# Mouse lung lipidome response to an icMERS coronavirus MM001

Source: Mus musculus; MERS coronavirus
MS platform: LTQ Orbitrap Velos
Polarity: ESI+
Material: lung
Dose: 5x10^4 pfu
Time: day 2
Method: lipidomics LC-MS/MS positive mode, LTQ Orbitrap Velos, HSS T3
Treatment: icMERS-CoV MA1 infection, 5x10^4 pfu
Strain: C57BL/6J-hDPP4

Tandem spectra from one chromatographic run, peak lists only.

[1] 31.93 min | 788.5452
strong (>30%): 184.0410 770.6241 603.5979
medium (5-30%): 647.5649 688.5122 711.6111

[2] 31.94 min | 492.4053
strong (>30%): 474.4558 475.5671 126.0043
medium (5-30%): 447.4133 457.4549 483.9409 405.3407 456.4956 450.5280 435.7457

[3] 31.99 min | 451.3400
strong (>30%): 433.4643
medium (5-30%): 391.4237 392.3284 415.4669 434.4485 393.3642 405.4054 169.1863 406.3649
weak (<5%): 395.3639

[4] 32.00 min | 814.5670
strong (>30%): 796.7235 714.6188 673.6401
medium (5-30%): 674.6010 184.0814 655.6325 778.6508 629.6592
weak (<5%): 755.6322

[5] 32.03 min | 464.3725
strong (>30%): 125.0000 184.0733
medium (5-30%): 446.3668 179.0271 180.0249 292.2996 138.0007 164.0068 113.0347 446.3098

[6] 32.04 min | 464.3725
strong (>30%): 446.4982
medium (5-30%): 445.5224 447.3877 429.4391 391.3644 428.3776 406.4978 184.1189
weak (<5%): 390.4665 180.1015

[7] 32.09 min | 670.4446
strong (>30%): 279.2208 392.3674 652.5980
medium (5-30%): 529.5555 653.5526 279.8882 392.9797
weak (<5%): 163.1507

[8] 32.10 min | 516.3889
strong (>30%): 481.4055 341.3211 460.3321
medium (5-30%): 215.1057 498.4382 499.4355 459.3513

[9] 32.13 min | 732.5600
strong (>30%): 184.0708 714.6525
medium (5-30%): 492.3461 713.7446 448.2625 591.6121

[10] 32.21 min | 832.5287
strong (>30%): 814.6414 691.5950
medium (5-30%): 798.5912 796.6217 773.6116 392.3222 184.0264 673.5874 789.4572 647.6092

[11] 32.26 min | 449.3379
strong (>30%): 431.3887
medium (5-30%): 413.4594 389.3657 391.3241 363.3701 387.2793 432.3245 395.4872 361.3656 321.3152

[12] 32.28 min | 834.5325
strong (>30%): 816.6975 800.7861 184.0655 708.6335
medium (5-30%): 775.6360 693.6655 798.6676 678.6232 734.6536 799.7456

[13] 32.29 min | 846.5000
strong (>30%): 828.6581 661.6747 680.5327
medium (5-30%): 810.6370 705.6489 651.5026 184.0562 688.5868 787.6790 687.6743

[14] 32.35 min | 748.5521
strong (>30%): 730.6443 184.0760
medium (5-30%): 607.5458 364.2727 650.6503
weak (<5%): 508.3044 385.3192

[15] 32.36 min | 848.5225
strong (>30%): 830.5955 341.3313 439.3905
medium (5-30%): 707.6025 682.4919 392.4137 482.4224 663.6161 477.4269 812.5831

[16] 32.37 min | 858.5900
strong (>30%): 840.6855
medium (5-30%): 822.6908 718.6144 184.0437 717.7092
weak (<5%): 673.6733

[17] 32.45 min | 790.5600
strong (>30%): 772.6349 184.0254 771.7085
medium (5-30%): 649.6255 650.5415 605.6445 690.5693 184.9828 773.3820
weak (<5%): 758.5948

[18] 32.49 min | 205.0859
strong (>30%): 149.1336 187.1155 135.1176 91.9690 199.8060 198.8625 198.7993

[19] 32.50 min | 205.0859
strong (>30%): 149.0149
medium (5-30%): 187.1926 164.0859 172.9767
weak (<5%): 159.1992 144.0635 188.1672

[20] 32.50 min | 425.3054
strong (>30%): 369.2714
medium (5-30%): 341.2843 407.3441 313.2182 384.1895 370.2805 151.0269
weak (<5%): 152.1364

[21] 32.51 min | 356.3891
strong (>30%): 339.3560
medium (5-30%): 340.0719 314.3232

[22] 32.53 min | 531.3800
strong (>30%): 513.4496 475.3625
medium (5-30%): 286.2097 473.4700 514.4968 495.5902 471.4936 389.3965 487.5824 247.0907

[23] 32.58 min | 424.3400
strong (>30%): 369.3552 151.0970 406.4608
medium (5-30%): 407.3878 378.4177 313.3351 368.4360 383.3488
weak (<5%): 364.1462

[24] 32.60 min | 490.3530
strong (>30%): 473.3803 472.5103
medium (5-30%): 455.3398 329.1873 151.0796

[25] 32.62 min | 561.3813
strong (>30%): 501.4862 543.5700 502.4635
medium (5-30%): 503.5135 516.4140 525.5591 544.6142 542.6177 529.5878 500.5157

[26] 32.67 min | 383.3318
strong (>30%): 323.3309 365.4096
medium (5-30%): 324.3409 257.2494 281.3329 327.3446 325.3828 225.2486 356.3644
weak (<5%): 163.2066

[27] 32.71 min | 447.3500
strong (>30%): 429.4879 391.2767 289.2387 141.1046
medium (5-30%): 430.4596 307.2118 85.1220 99.1083 431.2991 387.4334

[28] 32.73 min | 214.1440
strong (>30%): 197.1779 196.1906 158.0572
medium (5-30%): 157.1591 158.9736 154.1760 139.1353 123.1229 172.1799 141.0849

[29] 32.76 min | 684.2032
strong (>30%): 359.0284 341.0181 355.0697 133.0859 221.0842 429.0882 225.0426 149.0448
medium (5-30%): 285.0098 299.0617

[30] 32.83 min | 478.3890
strong (>30%): 460.4339 461.4157
medium (5-30%): 391.3935 300.3612 324.3855 381.3126 433.4684 418.3976 419.4167 420.3359

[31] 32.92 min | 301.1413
strong (>30%): 283.3022
medium (5-30%): 241.2970 189.1996 264.8885 243.3078 161.1472 255.3037 230.0553 134.9953 209.0912

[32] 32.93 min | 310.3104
strong (>30%): 240.2772 226.2797 212.2179 198.2316
medium (5-30%): 292.3153 268.3126 170.1830 293.3154 156.1891 111.1477

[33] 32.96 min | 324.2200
strong (>30%): 279.2582 307.3081 306.3232
medium (5-30%): 289.3400 111.1166 280.3410 224.2435 250.3037 266.3183 264.2866

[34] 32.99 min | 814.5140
strong (>30%): 184.0734
medium (5-30%): 341.3053 673.5036 655.4930 161.0961 315.1959
weak (<5%): 297.1851 189.0910

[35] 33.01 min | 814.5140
strong (>30%): 673.6385 796.6370
medium (5-30%): 655.6266 778.6222 184.0426

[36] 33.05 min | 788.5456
strong (>30%): 770.6187 184.0113 603.6374
medium (5-30%): 647.6232 513.4340 771.6279 688.5596 711.5387 313.2668 729.6161

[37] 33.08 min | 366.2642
strong (>30%): 348.3292 307.3091 349.2968 324.3548 254.2323 268.2881
medium (5-30%): 296.2913 310.3085 282.2770 338.3883

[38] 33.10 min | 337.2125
strong (>30%): 319.3293 320.3514 256.2762
medium (5-30%): 301.3086 302.2923 277.2416 263.2829 111.1184 151.0901 295.2525

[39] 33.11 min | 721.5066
strong (>30%): 184.0733
medium (5-30%): 185.0770

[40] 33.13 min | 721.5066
strong (>30%): 703.5950 184.0190 623.6495
medium (5-30%): 685.6246 702.6996 661.5317 704.6135 606.6055 610.5267 663.5049

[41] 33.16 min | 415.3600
strong (>30%): 397.4424 379.4398
medium (5-30%): 338.4053 398.4109 370.4134 295.2947 175.1475
weak (<5%): 149.1057 355.3724 253.2704

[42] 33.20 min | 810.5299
strong (>30%): 669.5967 751.5929 792.6135 625.5602 184.0259
medium (5-30%): 793.5649 767.5594 778.6423 712.7010 774.5740

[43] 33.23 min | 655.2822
strong (>30%): 638.2458
weak (<5%): 636.9010 638.9991

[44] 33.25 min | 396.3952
strong (>30%): 378.4193
medium (5-30%): 379.3745 368.4399 354.3848 336.4146 360.4078 350.7800 298.3683 364.3915 361.3526

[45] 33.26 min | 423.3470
strong (>30%): 405.4261
medium (5-30%): 167.1053 185.0995 135.0739 125.0871 140.1371 406.4400 155.1376 99.1321 382.2454

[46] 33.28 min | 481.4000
strong (>30%): 463.4124 464.5303
medium (5-30%): 423.4985 421.5078 197.1049 425.4187 368.4383 309.2401 295.3057 367.4186

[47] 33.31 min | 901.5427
strong (>30%): 641.6414
medium (5-30%): 883.6810
weak (<5%): 843.6494

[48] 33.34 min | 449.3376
strong (>30%): 431.4845
medium (5-30%): 389.4415 391.3944 375.3275 432.4343

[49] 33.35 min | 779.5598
strong (>30%): 184.0733
medium (5-30%): 185.0772 638.4840 655.4907
weak (<5%): 266.2862

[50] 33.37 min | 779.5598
strong (>30%): 761.6696 638.6346
medium (5-30%): 747.6521 416.3918 681.6741 655.6766 721.6217 762.7844 736.6420 184.0980

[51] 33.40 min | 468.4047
strong (>30%): 451.4073 423.2671 450.4278
medium (5-30%): 391.3689 169.2060 408.3177 433.4250 410.4879 370.4258 405.3424

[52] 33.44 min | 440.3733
strong (>30%): 423.4331
medium (5-30%): 384.2478 405.4205

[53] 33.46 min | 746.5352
strong (>30%): 605.5675 184.0359 728.6240
weak (<5%): 729.6390

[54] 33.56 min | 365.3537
strong (>30%): 347.4061 348.4069
medium (5-30%): 306.3301 184.1848 225.1850 273.2767 177.1992 275.2802 155.0688 264.2557

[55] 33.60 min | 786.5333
strong (>30%): 601.6335 645.5902 768.6135
medium (5-30%): 184.0512 627.5746 750.5076 614.6385
weak (<5%): 609.5422 727.6443

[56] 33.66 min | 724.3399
strong (>30%): 184.0734
medium (5-30%): 185.0762 339.2889 583.4749 611.3528 109.1016 207.0197 265.9621 540.2816 572.2883

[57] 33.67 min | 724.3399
strong (>30%): 706.6285 583.5991 625.6215 364.2830
medium (5-30%): 626.6782 707.5989 705.6346 664.6772 535.5098 582.7920

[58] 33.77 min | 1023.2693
strong (>30%): 1005.7386 1004.7769 991.6979
medium (5-30%): 963.6105 815.7754 938.6577 581.5021 778.9028 962.7351 960.0831

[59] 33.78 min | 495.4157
strong (>30%): 439.2844 477.4492 382.4368 435.4074
medium (5-30%): 478.4277 453.3937 440.3236 437.5119 184.0804 459.5081

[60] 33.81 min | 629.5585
strong (>30%): 517.5627 490.5208
medium (5-30%): 460.5059 611.5560 516.5654 583.7255
weak (<5%): 614.6694 571.5584

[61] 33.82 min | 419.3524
strong (>30%): 401.3858 275.2191
medium (5-30%): 363.2681 135.0238 402.3254 127.1316 293.2520 383.3934 347.3941 261.2508

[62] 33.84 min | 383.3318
strong (>30%): 365.4063 327.1829
medium (5-30%): 366.3932 328.2691 322.3932 163.2076 239.3034 243.2369 253.3192

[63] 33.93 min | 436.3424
strong (>30%): 391.3143
medium (5-30%): 418.4536 419.3843

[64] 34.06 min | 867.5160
strong (>30%): 849.6378 385.2975
medium (5-30%): 695.5641 682.7084 808.6874 726.7211 769.7070 850.7076 780.6683 807.8467

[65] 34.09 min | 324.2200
strong (>30%): 279.2002 306.3157 307.3789 254.2682
medium (5-30%): 305.2281 264.3202 280.3012 167.1581 266.2720 296.2590

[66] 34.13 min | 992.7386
strong (>30%): 645.5947 627.5713 277.2247 295.2008 535.4415 351.2725
medium (5-30%): 515.5130 663.5627 533.4343 992.7297

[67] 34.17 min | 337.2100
strong (>30%): 319.3341
medium (5-30%): 277.2502 320.3498 109.0640 301.3651 123.1003 151.1937 111.1133 125.1338 137.1680

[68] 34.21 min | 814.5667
strong (>30%): 796.6158 673.6136 674.5519 629.6279
medium (5-30%): 634.5039 184.0323 778.6514 496.4530 655.6568
weak (<5%): 771.6317

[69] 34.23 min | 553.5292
strong (>30%): 535.4738 536.4641 495.5188
medium (5-30%): 493.2599 497.4430 494.4165 496.7485 509.3469 297.3065 517.5820

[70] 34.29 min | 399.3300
strong (>30%): 381.4117
medium (5-30%): 299.2368 255.2455 273.2635 363.3560 247.2927 339.3889 269.2863

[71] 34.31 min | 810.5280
strong (>30%): 625.6094 184.0033 792.5818 669.5417 751.5615
medium (5-30%): 793.6904 341.3423 778.6298 767.6398 712.7054

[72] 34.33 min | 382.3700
strong (>30%): 364.4124 323.4002
medium (5-30%): 365.3584 355.2869
weak (<5%): 324.3792 337.4161

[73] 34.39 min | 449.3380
strong (>30%): 431.4797
medium (5-30%): 389.3097 417.3973 432.4597 413.3952 135.1172 403.4661 282.2878 321.3985 404.3666

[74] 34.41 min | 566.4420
strong (>30%): 548.5554 549.5488 369.4087
medium (5-30%): 425.5145 508.5899 489.3226 531.5523 503.6505 521.5734 507.6101

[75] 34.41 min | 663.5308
strong (>30%): 495.2658 439.2030
medium (5-30%): 551.3278 383.1408 184.0733
weak (<5%): 243.1227

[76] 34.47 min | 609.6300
strong (>30%): 355.0698 553.3069
medium (5-30%): 355.2500 221.0842 285.0097 535.2964 354.2484 591.3599 337.2401 299.0615

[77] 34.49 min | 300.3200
strong (>30%): 283.2810 258.2600 240.0125
medium (5-30%): 282.2657 204.1550 259.1428 245.2794 199.2335 155.9243 111.1475

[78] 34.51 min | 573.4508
strong (>30%): 529.5048 291.2766 538.2751 370.3517 403.4447
medium (5-30%): 447.3602 273.2346 405.2870 500.6075 454.2679

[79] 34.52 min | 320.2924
strong (>30%): 303.2560 288.3422 292.3573 123.1178 250.2280 151.1332 110.1268
medium (5-30%): 301.3766 182.1284 285.2426

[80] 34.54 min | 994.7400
strong (>30%): 647.6586 646.5936 629.6086 628.6339 277.2544 977.9022 278.2424 295.2438 296.3341
medium (5-30%): 976.8469

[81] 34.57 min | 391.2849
strong (>30%): 279.1747 149.0682 113.0891
medium (5-30%): 261.1730 167.0817

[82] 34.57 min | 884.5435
strong (>30%): 184.0733
medium (5-30%): 171.1380 283.2630 227.1993
weak (<5%): 260.0107 329.9101 624.4771 505.8087 107.0002

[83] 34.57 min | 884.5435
strong (>30%): 866.7499
medium (5-30%): 283.2676 699.7939 624.6577 848.8068 867.8564 824.7802 743.6522 184.1474 825.8778

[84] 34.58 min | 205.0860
strong (>30%): 107.0849 101.8780

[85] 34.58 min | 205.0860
strong (>30%): 149.1504
medium (5-30%): 164.0858 187.2318 188.0777 121.1294
weak (<5%): 177.1854

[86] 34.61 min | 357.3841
strong (>30%): 312.3262 285.3343 287.0059 339.3443
medium (5-30%): 115.0398 301.3288 345.3910 106.9633 104.1305 240.1790

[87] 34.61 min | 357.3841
strong (>30%): 339.3677
medium (5-30%): 115.1508 231.2284 313.2864 297.3154 269.1596 349.3174 321.3730 341.3170 213.1952

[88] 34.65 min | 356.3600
strong (>30%): 284.3307 338.3450 338.3736 300.3269
medium (5-30%): 295.3000 286.0096 287.0097 285.0092 270.3113 314.3353

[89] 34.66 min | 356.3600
strong (>30%): 338.3727 339.3242
medium (5-30%): 295.3384 311.2098 296.2619 104.1194 269.2047 321.3747 340.0795 328.3983

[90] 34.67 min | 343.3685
strong (>30%): 312.2982
medium (5-30%): 97.1012 271.3160 311.2948 262.8882 109.0647 284.2631 325.2981 314.3333 325.1345

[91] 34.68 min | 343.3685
strong (>30%): 343.3660 312.3788 325.2943
medium (5-30%): 326.2906 283.2649 284.3409 243.2410 315.3803 231.1124
weak (<5%): 311.3420

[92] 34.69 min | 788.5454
strong (>30%): 770.6770 184.0823
medium (5-30%): 603.6606 688.6185 520.3515 647.7438 650.5767
weak (<5%): 502.3846

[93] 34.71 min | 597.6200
strong (>30%): 299.3559 300.3539 298.3524
medium (5-30%): 580.5950 579.5394

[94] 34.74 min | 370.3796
strong (>30%): 353.3613 129.0548 111.0441
medium (5-30%): 102.0915 311.3133 133.0856 101.0596 285.0089 268.2642 103.0947

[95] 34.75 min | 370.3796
strong (>30%): 353.3807 259.1765 355.1325
medium (5-30%): 147.0418 129.0370 241.2036 354.3031 133.0482 283.2124 268.3306

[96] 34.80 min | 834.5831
strong (>30%): 800.7476 816.7102 184.0642 734.6349 678.6112 799.7312
medium (5-30%): 649.6311 693.5731 716.6504 798.6847

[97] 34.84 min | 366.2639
strong (>30%): 348.3719
medium (5-30%): 349.2868 282.3102 268.2823 306.2055 239.3003 330.3559 296.2504 211.2212 307.3080

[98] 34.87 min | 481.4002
strong (>30%): 463.4787
medium (5-30%): 464.4886 383.3311 421.4620 355.3822 356.3841 425.2436 338.3325 267.2762 367.4230

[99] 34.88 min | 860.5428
strong (>30%): 842.6766
medium (5-30%): 810.6394 801.7407 675.7198 719.6675 824.7136 843.6718 184.0815 828.7013 826.7874

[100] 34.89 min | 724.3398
strong (>30%): 706.6290 583.6205 364.2912 625.6351 184.0516 707.6846 626.6292
medium (5-30%): 665.5656 705.7710 361.3061

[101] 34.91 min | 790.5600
strong (>30%): 772.6793 605.7074
medium (5-30%): 184.0670 649.6757 690.7024 756.6971 773.6934 406.3097 650.6799
weak (<5%): 754.6060

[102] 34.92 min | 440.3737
strong (>30%): 95.0857 324.3609 123.1171 109.1012 140.1074 97.1013 296.3311 97.0650 161.0957 328.0865

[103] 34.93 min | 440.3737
strong (>30%): 423.4250 422.4596
medium (5-30%): 384.3510 380.4287 383.3746 408.4022
weak (<5%): 328.3775 405.4085

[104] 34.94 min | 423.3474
strong (>30%): 405.4088
medium (5-30%): 363.2870 255.1276 406.3713 377.4260 367.3310 387.4104 135.0247 414.9220 137.1358

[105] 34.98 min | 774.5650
strong (>30%): 756.6844 184.0253 633.5905
medium (5-30%): 757.6671
weak (<5%): 731.6323

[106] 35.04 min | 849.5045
strong (>30%): 831.6492 385.3194
medium (5-30%): 664.6296 695.6190 790.7200 832.6799 311.2711 465.3663 293.2018 775.5183

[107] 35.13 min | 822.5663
strong (>30%): 804.7172
medium (5-30%): 184.0677 681.6282 763.6658 431.3983
weak (<5%): 786.6758 637.5693 779.6140

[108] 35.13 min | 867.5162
strong (>30%): 184.0734
medium (5-30%): 120.9662 185.0771 385.2729 386.2770
weak (<5%): 682.5106 124.9999 408.2592 91.0542

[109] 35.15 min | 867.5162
strong (>30%): 849.6941
medium (5-30%): 506.3152 482.3389 507.3618 505.3116 481.2822 483.3306 385.3809 808.6882 682.7860

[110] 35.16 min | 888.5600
strong (>30%): 722.5466 870.6547 693.5409
medium (5-30%): 852.6760 730.5450 736.5319 692.5660
weak (<5%): 184.0108

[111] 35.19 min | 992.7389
strong (>30%): 645.6021 627.5763 295.2263 277.2563 351.3110 535.4496
medium (5-30%): 515.4491 663.5717 975.8557 333.2924

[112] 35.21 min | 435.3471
strong (>30%): 351.2965 323.2221 417.4217 337.2643 365.3206 309.2463 295.2172 379.3214 281.1955
medium (5-30%): 267.1868

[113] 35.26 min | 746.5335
strong (>30%): 184.0848
medium (5-30%): 728.6063 605.5565 386.3006 729.5444

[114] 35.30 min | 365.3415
strong (>30%): 113.0598 109.1012 123.1169 137.1324 95.0856 151.1482 155.1066 137.0960
medium (5-30%): 97.1013 347.3331

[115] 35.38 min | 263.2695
strong (>30%): 132.1384

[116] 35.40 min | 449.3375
strong (>30%): 431.4397 347.7920 385.3570
medium (5-30%): 433.1872 391.4754 165.2122 309.3329 389.7234 113.0036 414.2461

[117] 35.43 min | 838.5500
strong (>30%): 820.7085 779.6682 653.7619 697.6527
medium (5-30%): 802.7155 795.7493 184.0868 806.6245 821.6002 780.6621

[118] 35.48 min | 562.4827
strong (>30%): 426.4478 544.5154
medium (5-30%): 545.5274 427.4283 504.4836 517.5099 155.0509 527.4563 503.5120 474.8845
